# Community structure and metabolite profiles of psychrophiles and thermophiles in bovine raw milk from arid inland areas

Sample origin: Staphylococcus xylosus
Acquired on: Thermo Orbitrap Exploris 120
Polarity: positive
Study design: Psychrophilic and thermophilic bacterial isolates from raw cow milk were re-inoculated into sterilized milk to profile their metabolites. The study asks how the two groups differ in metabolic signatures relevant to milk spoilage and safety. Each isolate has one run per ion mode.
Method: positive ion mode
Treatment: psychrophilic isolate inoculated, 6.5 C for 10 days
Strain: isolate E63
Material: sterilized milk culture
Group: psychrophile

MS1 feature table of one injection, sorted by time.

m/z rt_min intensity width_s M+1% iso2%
533.1563 0.79 5.7e5 2 48 -
372.0817 0.79 5.3e5 2 27 -
487.1665 0.79 5.0e5 2 22 -
139.5312 0.79 4.4e5 3 - -
203.0530 0.80 7.8e6 2 7 1
289.0572 0.80 4.1e6 2 26 -
576.0991 0.80 2.6e6 3 26 8
379.0890 0.80 2.4e6 2 29 -
456.0568 0.80 2.1e6 3 20 5
290.0576 0.80 1.7e6 2 27 -
371.1027 0.80 1.6e6 2 28 -
460.1156 0.80 1.2e6 2 42 -
291.0548 0.80 6.6e5 2 22 -
280.9962 0.80 6.3e5 3 - -
279.9881 0.80 6.0e5 4 - -
461.1161 0.80 5.6e5 2 35 -
163.0603 0.80 5.6e5 3 9 -
258.0064 0.80 4.7e5 3 - -
294.0038 0.80 4.3e6 3 10 2
414.0462 0.80 3.4e6 3 17 4
233.9825 0.80 2.6e6 4 4 -
277.0899 0.80 1.2e6 2 11 6
290.0761 0.80 1.2e6 2 31 -
116.0707 0.80 1.1e6 1 7 -
298.0625 0.80 9.7e5 2 24 -
380.0898 0.80 9.5e5 2 32 -
199.0253 0.80 6.9e5 3 17 -
452.1293 0.80 6.3e5 2 29 -
405.0514 0.80 5.9e5 3 - -
385.0928 0.80 5.9e5 3 14 -
275.9934 0.80 5.6e5 4 - -
160.0256 0.80 5.4e5 3 11 -
155.9745 0.80 4.9e5 3 - -
118.0864 0.81 3.1e6 4 7 -
200.0444 0.81 1.4e6 3 16 -
324.0144 0.81 9.1e5 2 12 -
208.0306 0.81 6.9e5 3 19 -
138.5120 0.81 6.3e5 3 - -
150.0201 0.81 6.1e5 3 - -
173.0923 0.81 5.3e5 2 - -
299.0628 0.81 4.7e5 2 22 -
136.0620 0.81 7.6e5 2 - -
244.0795 0.81 6.0e5 2 - -
275.0093 0.81 5.8e5 4 - -
154.9668 0.81 4.5e5 6 - -
184.0643 0.82 5.4e5 2 - -
139.0505 0.82 4.6e5 2 - -
433.0202 0.82 7.6e5 3 14 40
224.1286 0.83 2.6e6 4 14 -
172.9567 0.84 1.2e6 5 - -
131.9300 0.84 5.5e5 3 - -
256.8508 0.86 5.5e5 2 58 -
521.3358 0.86 5.2e5 3 28 29
243.1832 0.86 5.3e6 3 30 -
265.1964 0.86 5.6e5 3 36 -
202.1805 0.87 7.2e7 3 12 1
246.2068 0.87 4.1e6 2 15 -
158.1542 0.87 2.4e6 2 10 -
221.1701 0.87 1.5e6 3 31 -
194.1179 0.87 1.1e6 4 13 -
137.9877 0.87 7.3e5 2 6 -
130.0501 0.87 5.2e5 3 8 -
172.9772 0.89 6.5e6 15 4 -
302.1967 0.89 1.1e6 3 14 -
182.9854 0.89 8.4e5 204 - -
190.9879 0.89 7.1e5 5 5 -
137.9877 0.89 8.2e5 18 5 -
142.9666 0.89 5.9e5 16 4 -
111.0204 0.90 9.2e5 5 - -
100.5100 0.90 6.7e5 8 - -
126.9717 0.91 8.5e5 17 - -
110.0202 0.93 6.5e5 3 - -
110.0201 0.95 7.4e5 2 - -
111.0203 0.96 8.8e5 5 - -
110.0201 0.98 7.9e5 1 - -
141.9588 0.99 1.4e6 8 - -
111.0204 1.02 7.7e5 5 - -
182.0294 1.03 7.4e5 7 - -
100.5100 1.03 6.2e5 32 - -
110.0202 1.04 5.9e5 2 - -
168.0137 1.05 5.4e5 8 4 -
141.9588 1.07 1.5e6 2 - -
224.1285 1.08 1.8e6 6 14 1
159.9692 1.11 6.3e5 123 - -
141.9588 1.12 1.8e6 17 3 -
124.0871 1.13 4.9e5 2 8 -
202.1805 1.13 1.5e7 2 11 1
243.1833 1.13 3.6e6 2 29 -
246.2068 1.13 2.9e6 2 14 1
194.1179 1.13 1.9e6 2 12 -
485.3592 1.13 1.1e6 2 27 5
132.1021 1.13 1.0e6 2 7 -
130.0501 1.13 7.8e5 2 7 -
158.1542 1.13 5.0e5 2 11 -
121.0650 1.13 4.6e5 2 10 -
110.0202 1.15 6.0e5 5 - -
110.0202 1.18 6.7e5 2 - -
181.0264 1.18 1.1e6 3 - -
110.0202 1.19 7.5e5 1 - -
111.0204 1.23 6.5e5 13 - -
